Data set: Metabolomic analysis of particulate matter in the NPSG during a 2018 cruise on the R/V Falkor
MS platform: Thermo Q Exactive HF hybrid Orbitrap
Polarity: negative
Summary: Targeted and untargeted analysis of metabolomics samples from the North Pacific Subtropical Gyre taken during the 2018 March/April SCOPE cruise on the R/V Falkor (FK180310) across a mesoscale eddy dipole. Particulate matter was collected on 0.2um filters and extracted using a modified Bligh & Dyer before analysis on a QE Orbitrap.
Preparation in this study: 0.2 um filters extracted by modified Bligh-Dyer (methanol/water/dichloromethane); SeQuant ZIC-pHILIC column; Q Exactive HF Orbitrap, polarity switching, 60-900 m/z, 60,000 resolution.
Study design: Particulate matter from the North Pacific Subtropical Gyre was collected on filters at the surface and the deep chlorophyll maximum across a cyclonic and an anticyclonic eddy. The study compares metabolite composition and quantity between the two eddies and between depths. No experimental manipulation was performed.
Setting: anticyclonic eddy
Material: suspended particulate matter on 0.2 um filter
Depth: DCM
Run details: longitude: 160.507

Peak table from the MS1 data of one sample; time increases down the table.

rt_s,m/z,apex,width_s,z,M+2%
1176,178.061,1.8e5,31,-,-
1176,179.057,1.5e5,35,-,-
1176,219.088,1.5e5,10,-,-
1176,110.024,1.4e5,28,-,-
1176,100.003,1.1e5,12,-,-
1176,207.088,1.0e5,8,-,-
1176,126.030,9.6e4,5,-,-
1176,162.030,9.0e4,12,-,-
1176,117.045,7.2e4,9,-,-
1177,66.009,6.0e5,11,-,-
1177,124.051,4.9e5,39,-,-
1177,189.078,4.9e5,6,-,-
1177,108.019,4.6e5,5,-,-
1177,98.024,4.5e5,13,-,-
1177,125.035,4.3e5,17,-,-
1177,162.066,3.9e5,11,-,-
1177,119.024,3.7e5,6,-,-
1177,177.078,2.8e5,6,-,-
1177,69.008,2.8e5,8,-,-
1177,173.046,2.6e5,13,-,-
1177,202.073,2.5e5,14,-,-
1177,76.987,2.4e5,11,-,-
1177,173.083,2.4e5,9,-,-
1177,146.071,2.3e5,33,-,-
1177,139.050,2.2e5,10,-,-
1177,100.039,2.0e5,13,-,-
1177,191.057,1.9e5,20,-,-
1177,96.911,1.7e5,30,-,-
1177,84.019,1.7e5,11,-,-
1177,188.057,1.6e5,25,-,-
1177,247.912,1.5e5,26,-,-
1177,259.920,1.4e5,40,-,-
1177,230.105,1.0e5,7,-,-
1177,204.089,1.0e5,21,-,-
1177,153.030,9.2e4,8,-,-
1178,159.067,5.9e5,15,-,-
1178,157.051,5.5e5,32,-,-
1178,187.062,4.0e5,14,-,-
1178,147.067,3.8e5,24,-,-
1178,90.009,3.6e5,7,-,-
1178,144.056,3.3e5,10,-,-
1178,161.046,3.2e5,6,-,-
1178,172.062,2.7e5,29,-,-
1178,228.089,2.3e5,6,-,-
1178,164.046,2.1e5,33,-,-
1178,201.077,2.1e5,10,-,-
1178,161.082,2.0e5,21,-,-
1178,133.059,2.0e5,33,-,-
1178,193.073,1.9e5,14,-,-
1178,174.067,1.9e5,9,-,-
1178,158.046,1.6e5,22,-,-
1178,142.040,1.6e5,8,-,-
1178,96.056,1.6e5,41,-,-
1178,176.046,1.5e5,25,-,-
1178,225.089,1.5e5,16,-,-
1178,151.051,1.5e5,29,-,-
1178,196.063,1.2e5,14,-,-
1178,117.019,1.2e5,8,-,-
1178,162.078,1.1e5,16,-,-
1178,112.039,1.0e5,4,-,-
1178,129.018,9.2e4,7,-,-
1179,60.957,2.0e5,7,-,-
1180,239.923,1.6e5,19,-,-
1180,133.984,1.1e5,8,-,-
1180,277.130,1.1e5,6,-,-
1180,171.138,8.4e4,9,-,-
1182,61.027,2.6e5,13,-,-
1182,177.041,7.1e4,6,-,-
1184,213.149,9.2e4,10,-,-
1185,135.055,1.7e5,22,-,-
1185,200.094,9.8e4,8,-,-
1185,199.062,9.2e4,8,-,-
1185,191.093,1.5e5,22,-,-
1185,151.062,9.5e4,7,-,-
1186,60.870,5.3e5,13,-,-
1186,61.998,1.7e5,7,-,-
1186,76.003,1.5e5,9,-,-
1186,147.030,8.9e4,16,-,-
1187,171.067,4.8e5,33,-,-
1187,219.088,1.4e5,15,-,-
1187,353.876,1.2e5,7,-,-
1187,166.054,9.3e4,13,-,-
1188,101.023,1.6e5,126,-,-
1188,185.082,1.6e5,20,-,-
1188,345.888,1.2e5,15,-,-
1188,156.056,1.2e5,8,-,-
1188,406.858,1.1e5,7,-,-
1188,87.019,9.8e4,12,-,-
1189,61.017,3.2e5,6,-,-
1189,61.027,2.6e5,14,-,-
1189,259.119,1.5e5,10,-,-
1189,365.884,1.3e5,6,-,-
1189,61.005,1.2e5,7,-,-
1189,398.870,1.2e5,8,-,-
1189,135.067,1.1e5,7,-,-
1189,149.035,1.1e5,10,-,-
1189,95.979,1.0e5,7,-,-
1190,76.987,1.7e5,7,-,-
1190,339.904,1.2e5,17,-,-
1190,115.029,7.4e4,9,-,-
1191,215.093,1.4e5,21,-,-
1191,89.023,1.1e5,32,-,-
1191,157.015,1.1e5,18,-,-
1192,442.853,1.9e5,8,-,-
1192,60.975,1.2e5,6,-,-
1193,110.043,1.7e5,18,-,-
1193,134.071,1.5e5,13,-,-
1193,135.019,1.1e5,12,-,-
1194,87.008,3.3e5,237,-,-
1194,61.010,1.8e5,37,-,-
1194,654.784,1.5e5,5,-,-
1194,160.062,1.3e5,14,-,-
1194,104.024,1.1e5,12,-,-
1194,112.039,9.5e4,9,-,-
1194,143.070,8.8e4,16,-,-
1195,60.869,6.0e5,14,-,-
1195,116.933,1.2e5,15,-,-
1196,277.130,1.3e5,10,-,-
1196,204.089,1.2e5,5,-,-
1197,182.955,2.7e5,31,-,-
1197,60.957,2.4e5,10,-,-
1197,127.050,1.7e5,7,-,-
1197,67.029,2.0e5,12,-,-
1197,96.911,1.8e5,7,-,-
1197,60.974,1.6e5,32,-,-
1197,61.008,1.4e5,16,-,-
1197,97.065,6.5e4,5,-,-
1198,121.028,1.4e5,22,-,-
1198,114.985,1.2e5,16,-,-
1198,117.019,8.2e4,11,-,-
1199,125.899,1.3e5,4,-,-
1199,76.958,9.2e4,8,-,-
1200,107.037,1.4e5,17,-,-
1200,206.937,1.3e5,15,-,-
1201,147.030,1.5e5,11,-,-
1203,262.908,4.7e5,43,-,-
1204,102.989,1.4e5,5,-,-
1204,72.008,1.1e5,10,-,-
1206,196.935,1.6e5,14,-,-
1206,161.082,1.4e5,5,-,-
1207,239.930,1.3e5,8,-,-
1207,61.017,4.6e5,5,-,-
1209,357.885,2.2e5,10,-,-
1209,107.037,1.6e5,12,-,-
1209,270.942,1.2e5,8,-,-
1210,328.879,5.0e5,46,-,-
1210,74.961,3.3e5,31,-,-
1210,98.966,1.7e5,7,-,-
1212,61.003,3.9e5,5,-,-
1212,185.971,1.9e5,14,-,-
1212,314.918,1.4e5,11,-,-
1213,61.027,3.1e5,23,-,-
1213,204.970,2.1e5,12,-,-
1213,138.030,1.9e5,51,-,-
1213,313.903,1.4e5,20,-,-
1213,462.867,1.2e5,8,-,-
1214,133.059,1.1e5,8,-,-
1215,248.927,3.1e5,30,-,-
1215,246.898,5.4e5,37,-,-
1215,84.008,1.9e5,22,-,-
1216,286.891,4.6e5,31,-,-
1216,100.000,3.3e5,17,-,-
1216,390.871,1.8e5,8,-,-
1216,310.935,1.7e5,8,-,-
1216,76.958,1.3e5,13,-,-
1217,60.869,6.2e5,13,-,-
1217,121.040,5.7e5,9,-,-
1217,61.017,5.6e5,19,-,-
1217,125.035,5.3e5,9,-,-
1217,442.852,5.0e5,44,2,-
1217,90.009,4.2e5,16,-,-
1217,160.051,3.4e5,40,-,-
1217,378.874,3.4e5,30,-,-
1217,458.859,3.0e5,20,-,-
1217,96.008,2.8e5,39,-,-
1217,190.073,2.7e5,38,-,-
1217,134.071,2.1e5,21,-,-
1217,161.082,2.0e5,5,-,-
1217,174.067,1.6e5,13,-,-
1217,204.089,1.3e5,12,-,-
1217,188.057,1.2e5,14,-,-
1218,434.844,3.3e5,34,-,-
1218,283.265,2.4e5,13,-,-
1219,392.855,3.3e5,61,-,-
1219,780.746,1.7e5,6,-,-
1220,116.024,2.7e5,12,-,-
1220,500.816,2.4e5,31,-,-
1220,60.974,1.7e5,20,-,-
1220,108.055,1.2e5,6,-,-
1221,182.923,2.1e5,34,-,-
1221,135.944,1.8e5,17,-,-
1222,175.062,5.0e5,15,-,-
1222,164.046,2.9e5,28,-,-
1222,139.050,2.1e5,16,-,-
1222,96.056,2.0e5,21,-,-
1223,123.055,5.2e5,24,-,-
1223,111.019,4.3e5,11,-,-
1223,97.040,4.1e5,6,-,-
1223,186.078,4.0e5,9,-,-
1223,138.066,3.5e5,11,-,-
